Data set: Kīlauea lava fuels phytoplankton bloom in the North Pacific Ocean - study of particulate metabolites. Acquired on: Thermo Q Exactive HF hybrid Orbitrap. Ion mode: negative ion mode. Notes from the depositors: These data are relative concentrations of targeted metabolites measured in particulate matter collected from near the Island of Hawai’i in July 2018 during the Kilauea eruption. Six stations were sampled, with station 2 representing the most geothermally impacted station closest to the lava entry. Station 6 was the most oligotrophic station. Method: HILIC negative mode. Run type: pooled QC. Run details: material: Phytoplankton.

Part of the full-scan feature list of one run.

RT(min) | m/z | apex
16.29 | 134.894 | 4.4e5
16.35 | 60.983 | 6.2e5
16.47 | 60.983 | 6.4e5
16.52 | 61.001 | 5.6e5
16.56 | 116.927 | 4.4e6
16.58 | 117.928 | 5.5e5
16.64 | 106.040 | 1.8e6
16.64 | 83.024 | 7.7e5
16.64 | 107.035 | 6.6e5
16.64 | 109.040 | 4.9e5
16.69 | 76.990 | 9.8e5
16.72 | 60.983 | 5.8e5
16.76 | 106.040 | 5.0e5
16.84 | 106.040 | 7.3e5
16.86 | 60.869 | 4.2e5
16.90 | 60.983 | 6.3e5
16.92 | 114.935 | 4.0e5
16.93 | 346.872 | 5.1e5
16.98 | 348.870 | 3.8e5
17.02 | 60.983 | 6.3e5
17.16 | 94.979 | 1.9e6
17.27 | 106.040 | 1.0e6
17.35 | 99.925 | 4.5e5
17.35 | 114.933 | 3.6e5
17.36 | 194.905 | 1.2e6
17.38 | 116.927 | 7.6e6
17.38 | 134.894 | 5.0e5
17.39 | 107.035 | 5.1e5
17.39 | 109.040 | 4.2e5
17.42 | 117.928 | 8.7e5
17.44 | 60.983 | 6.2e5
17.45 | 60.869 | 3.7e5
17.59 | 75.993 | 9.1e5
17.59 | 106.040 | 8.8e5
17.59 | 107.035 | 3.9e5
17.62 | 60.983 | 6.0e5
17.67 | 112.936 | 5.1e5
17.69 | 60.983 | 6.2e5
17.70 | 60.869 | 4.5e5
17.79 | 94.979 | 1.8e6
17.81 | 106.040 | 1.7e6
17.81 | 83.024 | 8.0e5
17.81 | 107.035 | 6.4e5
17.81 | 109.040 | 6.2e5
17.90 | 60.983 | 6.2e5
17.99 | 60.869 | 4.1e5
18.05 | 116.928 | 1.0e6
18.07 | 62.996 | 4.4e6
18.09 | 60.869 | 4.2e5
18.12 | 60.983 | 6.3e5
18.22 | 106.040 | 1.5e6
18.22 | 107.035 | 4.9e5
18.24 | 76.990 | 1.1e6
18.24 | 83.024 | 6.3e5
18.24 | 109.040 | 4.8e5
18.32 | 60.983 | 6.2e5
18.36 | 114.935 | 3.9e5
18.50 | 106.040 | 1.1e6
18.50 | 107.035 | 6.0e5
18.50 | 109.040 | 4.5e5
18.61 | 337.907 | 1.1e6
18.61 | 61.115 | 4.6e5
18.61 | 60.869 | 4.4e5
18.62 | 157.015 | 4.4e5
18.64 | 60.983 | 6.8e5
18.72 | 94.979 | 1.7e6
18.72 | 102.988 | 8.2e5
18.75 | 60.983 | 5.7e5
18.75 | 114.935 | 4.1e5
18.84 | 133.984 | 5.1e5
18.87 | 106.040 | 8.7e5
18.87 | 107.035 | 4.1e5
18.88 | 60.983 | 5.9e5
18.90 | 96.959 | 1.1e6
18.91 | 214.071 | 2.4e6
18.91 | 238.892 | 8.2e5
18.98 | 76.990 | 1.0e6
19.05 | 61.002 | 3.6e5
19.15 | 106.040 | 8.4e5
19.27 | 60.983 | 6.8e5
19.33 | 106.040 | 1.4e6
19.33 | 83.024 | 6.1e5
19.33 | 109.040 | 4.5e5
19.36 | 107.035 | 6.2e5
19.38 | 94.979 | 1.7e6
19.41 | 102.988 | 9.1e5
19.42 | 156.012 | 5.8e6
19.50 | 109.040 | 3.9e5
19.51 | 106.040 | 1.3e6
19.59 | 114.935 | 4.2e5
19.71 | 114.935 | 4.0e5
19.73 | 60.983 | 6.3e5
19.74 | 346.872 | 3.6e5
19.79 | 106.040 | 1.7e6
19.79 | 83.024 | 7.4e5
19.79 | 107.035 | 5.6e5
19.79 | 109.040 | 5.1e5
19.79 | 145.051 | 3.6e5
19.90 | 106.040 | 9.3e5
19.90 | 107.035 | 4.6e5
